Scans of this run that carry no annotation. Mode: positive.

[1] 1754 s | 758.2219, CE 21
[758.2218, 100]
[299.0616, 38]
[415.0364, 16]
[359.0284, 16]
[203.0858, 15]
[281.0510, 12]
[503.1074, 11]
[355.0698, 10]
[429.0884, 10]
[239.0951, 8]
[167.0558, 6]
[149.0449, 5]
[221.0846, 4]
[91.0572, 4]
[225.0436, 3]
[341.0150, 3]
[654.0363, 3]
[183.0941, 3]
[529.6900, 3]
[423.8794, 3]
[227.0206, 2]
[80.8861, 2]

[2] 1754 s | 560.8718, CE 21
[202.0781, 100]
[424.8955, 28]
[158.9642, 27]
[558.2111, 19]
[116.0705, 19]
[235.8409, 19]
[203.0858, 19]
[238.2593, 18]
[91.9074, 18]
[198.0845, 18]
[371.3413, 17]
[476.8762, 17]
[441.7641, 15]

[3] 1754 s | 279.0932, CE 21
[149.0231, 100]
[279.0927, 56]
[202.0779, 55]
[167.0340, 25]
[223.0759, 10]
[251.0710, 9]
[233.8623, 8]
[54.0723, 8]
[72.1060, 8]
[135.0836, 8]
[218.9020, 7]
[237.0547, 7]

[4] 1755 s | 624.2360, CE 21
[202.0779, 100]
[624.2360, 72]
[221.0835, 46]
[369.1213, 34]
[239.0947, 32]
[229.8705, 31]
[295.1025, 31]
[180.9850, 25]
[122.9311, 25]
[416.4496, 24]
[115.8922, 23]
[111.0007, 23]
[466.4044, 23]
[402.9460, 23]
[221.1211, 21]

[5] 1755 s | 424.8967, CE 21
[202.0777, 100]
[424.8962, 97]
[158.9643, 65]
[288.9218, 25]
[294.9062, 24]
[395.6793, 24]
[369.3208, 21]

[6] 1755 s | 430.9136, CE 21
[202.0779, 100]
[158.9642, 82]
[98.9841, 26]
[203.0824, 23]
[139.9505, 19]
[102.0954, 19]
[57.9849, 17]
[120.8324, 17]
[122.8516, 16]
[57.0274, 15]
[52.9697, 15]

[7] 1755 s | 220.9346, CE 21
[202.0779, 100]
[90.9766, 45]
[220.9346, 37]
[149.1520, 22]
[161.0973, 20]
[89.9449, 19]
[176.0402, 18]
[95.0664, 17]

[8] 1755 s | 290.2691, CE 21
[202.0776, 100]
[290.2685, 36]
[175.0712, 17]
[98.0199, 16]
[181.8082, 15]
[86.1208, 14]

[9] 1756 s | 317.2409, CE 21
[202.0777, 100]
[102.1276, 54]
[128.8693, 24]
[139.9644, 22]
[107.9046, 21]
[163.8996, 20]

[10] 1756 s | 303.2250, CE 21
[202.0780, 100]
[102.1278, 48]
[65.0676, 19]
[80.9988, 17]
[184.1843, 17]

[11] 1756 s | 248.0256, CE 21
[248.0255, 100]
[202.0780, 66]
[174.9733, 39]
[98.1149, 16]
[204.2170, 14]

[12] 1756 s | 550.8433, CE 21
[202.0778, 100]
[80.9479, 37]
[187.2063, 31]
[141.8637, 28]
[222.0166, 27]
[123.9593, 24]

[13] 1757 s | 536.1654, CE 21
[203.0853, 100]
[536.1633, 35]
[299.0619, 28]
[281.0497, 22]
[503.1089, 19]
[82.9874, 16]
[103.8971, 15]
[375.9002, 15]
[112.9179, 13]
[247.0432, 13]
[130.0911, 13]
[196.9960, 12]
[66.0085, 11]
[275.1109, 11]

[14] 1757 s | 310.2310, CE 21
[203.0854, 100]
[310.2314, 50]
[207.1855, 28]
[270.7364, 11]

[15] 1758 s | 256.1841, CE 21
[256.1841, 100]
[194.0093, 11]
[252.7496, 2]
[85.0208, 2]
[51.0728, 1]

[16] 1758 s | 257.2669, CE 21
[257.2668, 100]
[203.0851, 66]
[51.0442, 9]
[170.9991, 7]
[97.0383, 7]

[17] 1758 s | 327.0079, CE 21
[73.0315, 100]
[265.0521, 98]
[220.8113, 94]
[73.8937, 86]
[168.8527, 85]
[175.1533, 83]

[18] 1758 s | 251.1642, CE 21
[203.0853, 100]
[251.1634, 73]
[223.0762, 18]
[161.8295, 12]
[223.8704, 12]

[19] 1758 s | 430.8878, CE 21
[158.9642, 100]
[251.1032, 22]
[98.9844, 22]
[88.9702, 19]
[74.0343, 18]
[166.0634, 18]
[68.0306, 17]

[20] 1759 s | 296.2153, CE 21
[296.2154, 100]
[207.1856, 50]
[125.1074, 20]
[90.9766, 14]
[153.8243, 6]

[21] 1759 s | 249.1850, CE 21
[249.1850, 100]
[119.9830, 24]
[107.9259, 23]
[203.9298, 23]
[199.1145, 22]
[134.8935, 20]

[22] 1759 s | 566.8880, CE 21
[83.9524, 100]
[296.3153, 91]
[201.0302, 90]
[81.0624, 88]

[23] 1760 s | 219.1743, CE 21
[219.1743, 100]
[138.0281, 7]
[49.0091, 6]
[62.0236, 6]

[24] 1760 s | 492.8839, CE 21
[102.1278, 100]
[158.9641, 34]
[492.8836, 13]
[64.9475, 8]
[281.8475, 8]
[87.9200, 7]
[86.8753, 7]
[89.9967, 7]

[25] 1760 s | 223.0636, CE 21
[223.0639, 100]
[100.9012, 18]
[70.0038, 18]
[130.1298, 17]
[75.8817, 16]
[93.9276, 15]
[112.9597, 15]

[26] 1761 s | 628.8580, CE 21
[158.9641, 100]
[497.0770, 87]
[453.4972, 79]
[93.3087, 68]

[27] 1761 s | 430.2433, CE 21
[203.0858, 100]
[158.9642, 60]
[430.2431, 30]
[98.9843, 25]
[115.9632, 19]
[273.8732, 17]
[143.1584, 16]
[111.9814, 16]

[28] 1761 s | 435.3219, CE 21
[283.3264, 100]
[273.2989, 99]
[413.7296, 96]
[261.2419, 93]
[253.7842, 89]
[253.0214, 87]

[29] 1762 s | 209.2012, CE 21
[209.2011, 100]
[149.0230, 2]
[93.9627, 2]

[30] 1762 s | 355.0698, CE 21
[355.0700, 100]
[203.0860, 53]
[285.0096, 13]
[73.0469, 10]
[196.9217, 8]
[163.2104, 8]

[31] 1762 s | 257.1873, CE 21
[257.1878, 100]
[206.2463, 14]
[129.8452, 14]
[231.7407, 14]
[87.0401, 13]
[76.0512, 13]

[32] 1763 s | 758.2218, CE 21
[758.2211, 100]
[299.0616, 38]
[359.0285, 15]
[355.0704, 13]
[415.0354, 13]
[503.1076, 10]
[167.0555, 9]
[429.0877, 9]
[281.0507, 9]
[225.0427, 6]
[149.0449, 6]
[239.0945, 6]
[221.0843, 6]
[341.0180, 4]
[507.9359, 3]

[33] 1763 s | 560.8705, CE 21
[203.0853, 100]
[158.9638, 48]
[123.9742, 23]
[188.7721, 19]
[528.7114, 19]
[422.4780, 18]
[78.8882, 18]
[136.1707, 17]
[63.0930, 17]
[355.3700, 17]

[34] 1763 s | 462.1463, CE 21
[211.2558, 100]
[376.0528, 94]
[324.7917, 89]
[92.0457, 79]
[343.1578, 77]

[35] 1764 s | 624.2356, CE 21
[624.2361, 100]
[295.1025, 76]
[221.0845, 74]
[443.7857, 68]
[72.0182, 55]
[244.0865, 54]
[197.9127, 54]
[201.7930, 53]
[449.3695, 53]
[251.8358, 52]
[532.0134, 51]
[146.0567, 50]
[195.0448, 50]
[369.4418, 48]

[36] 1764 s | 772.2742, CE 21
[203.0858, 100]
[772.2782, 29]
[458.5614, 19]
[767.6781, 17]
[261.8114, 16]
[184.8018, 16]
[154.8048, 15]
[178.9012, 15]

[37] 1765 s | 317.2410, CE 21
[102.1278, 100]
[175.0047, 27]
[147.8407, 22]
[225.1614, 22]

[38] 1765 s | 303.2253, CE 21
[203.0855, 100]
[102.1278, 44]
[136.0132, 15]
[200.2318, 14]

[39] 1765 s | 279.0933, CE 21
[149.0231, 100]
[279.0932, 63]
[167.0340, 28]
[64.0760, 8]

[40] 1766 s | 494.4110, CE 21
[203.9566, 100]
[437.2668, 96]
[86.8631, 95]
[61.0648, 95]
[186.0152, 91]
[207.8692, 91]
[360.3693, 88]
[185.9272, 87]
[114.9282, 86]

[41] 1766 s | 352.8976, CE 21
[145.0573, 100]
[301.1513, 90]
[76.0889, 87]
[118.1591, 85]
[158.9640, 83]
[210.1549, 76]

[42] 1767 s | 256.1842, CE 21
[256.1841, 100]
[194.0094, 11]
[121.8555, 2]

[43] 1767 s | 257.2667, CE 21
[257.2664, 100]
[257.1875, 64]
[257.1534, 9]
[257.0977, 8]

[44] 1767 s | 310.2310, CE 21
[202.0776, 100]
[310.2314, 90]
[207.1852, 40]
[203.0847, 19]
[80.8796, 17]
[243.9085, 17]
[147.0981, 16]
[68.0023, 14]

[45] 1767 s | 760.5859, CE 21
[202.0776, 100]
[299.0625, 84]
[300.0627, 62]
[281.0514, 60]
[359.0285, 58]
[417.0350, 52]
[184.0734, 47]
[301.0593, 46]
[760.5844, 46]
[149.0447, 44]
[355.0696, 37]
[505.1052, 34]
[221.0841, 30]
[343.0156, 30]
[356.0702, 28]
[357.0688, 28]
[171.1703, 28]
[415.0366, 27]
[431.0863, 26]
[605.1436, 24]
[432.4526, 23]
[249.1892, 23]

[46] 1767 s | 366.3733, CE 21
[202.0776, 100]
[366.3733, 66]
[338.1910, 24]
[277.2662, 24]
[284.1481, 23]
[64.0689, 23]
[166.9951, 22]
[264.1180, 22]

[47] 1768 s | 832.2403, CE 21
[832.2415, 100]
[355.0696, 47]
[202.0776, 25]
[299.0616, 17]
[221.0843, 13]
[239.0949, 10]
[149.0449, 6]
[480.1555, 5]
[147.0128, 5]
[155.9019, 5]
[359.0293, 5]
[281.0509, 5]
[299.8008, 5]
[283.9328, 5]
[140.8443, 5]
[448.4482, 5]
[91.1078, 4]

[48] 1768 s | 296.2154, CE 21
[296.2156, 100]
[207.1855, 47]
[202.0776, 47]
[125.1072, 19]
[90.9766, 11]
[121.8479, 8]
[197.0558, 7]

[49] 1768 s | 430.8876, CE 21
[202.0779, 100]
[158.9642, 80]
[203.0849, 25]
[98.9840, 24]
[158.9949, 18]
[98.8833, 18]
[381.1935, 17]
[371.6517, 16]
[57.0788, 15]

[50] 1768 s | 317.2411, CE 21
[202.0776, 100]
[124.8013, 16]
[75.3128, 16]
[259.2940, 16]
[136.2954, 16]
[166.5827, 16]
[84.8037, 15]
[186.1389, 15]
[89.5945, 15]

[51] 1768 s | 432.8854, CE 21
[202.0782, 100]
[98.9842, 32]
[432.8860, 24]
[405.7706, 16]
[273.1295, 16]
[402.4012, 15]

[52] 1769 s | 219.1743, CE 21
[219.1742, 100]
[202.0781, 27]

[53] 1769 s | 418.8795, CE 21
[202.0778, 100]
[282.2894, 20]
[348.9389, 19]
[282.9049, 19]
[356.6693, 19]
[68.9875, 17]

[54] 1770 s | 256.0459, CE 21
[256.0457, 100]
[194.0095, 58]
[114.8748, 6]

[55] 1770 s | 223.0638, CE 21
[203.0854, 100]
[223.0634, 73]
[58.9811, 9]
[75.0081, 9]

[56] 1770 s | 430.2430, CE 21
[203.0853, 100]
[158.9642, 43]
[430.2436, 32]
[98.9843, 23]
[60.9405, 19]
[252.9108, 18]
[247.8453, 15]

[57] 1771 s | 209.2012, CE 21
[209.2012, 100]
[149.0233, 3]
[159.8385, 2]
[77.9465, 2]

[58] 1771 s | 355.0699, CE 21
[355.0698, 100]
[203.0852, 89]
[73.0467, 15]
[285.0080, 13]
[270.1035, 12]
[324.2040, 12]
[129.9810, 11]
[196.9508, 11]
[100.9602, 10]
[74.9172, 10]

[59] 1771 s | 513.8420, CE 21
[196.0561, 100]
[200.0142, 97]
[305.0782, 97]
[111.8985, 96]
[55.9185, 92]
[270.3035, 86]
[262.0410, 86]
[222.7953, 86]

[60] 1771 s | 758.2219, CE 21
[758.2214, 100]
[299.0616, 37]
[203.0856, 25]
[415.0359, 18]
[355.0697, 18]
[281.0514, 16]
[359.0288, 15]
[429.0881, 14]
[239.0948, 13]
[503.1071, 12]
[149.0446, 8]
[225.0432, 8]
[221.0842, 5]
[167.0553, 5]
[341.0165, 4]
[295.1027, 4]
[586.7678, 3]
[755.8755, 3]
[344.9735, 3]
[150.8701, 3]
[155.1521, 3]
[148.1958, 3]

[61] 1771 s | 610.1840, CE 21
[610.1840, 100]
[355.0695, 78]
[221.0845, 16]
[299.0636, 12]
[281.0504, 10]
[73.0469, 10]
[590.8165, 9]
[595.3616, 9]
[509.5199, 9]
[415.0355, 9]
[546.1967, 9]

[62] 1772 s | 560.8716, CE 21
[203.0852, 100]
[158.9640, 22]
[181.9731, 13]
[237.2865, 12]
[264.7334, 11]
[147.0971, 11]
[106.9608, 10]
[100.0379, 10]

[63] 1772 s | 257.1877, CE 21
[257.1875, 100]
[203.0855, 64]
[238.0812, 11]
[104.0344, 9]
[173.0775, 9]

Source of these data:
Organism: Homo sapiens; human cytomegalovirus
Instrument: Thermo Orbitrap Exploris 240
Time: 72 hours post infection
Treatment: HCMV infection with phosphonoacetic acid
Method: positive mode, reversed phase C18
Material: cultured primary fibroblast cells
Strain: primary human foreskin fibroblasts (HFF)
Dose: 100 ug/mL
Study: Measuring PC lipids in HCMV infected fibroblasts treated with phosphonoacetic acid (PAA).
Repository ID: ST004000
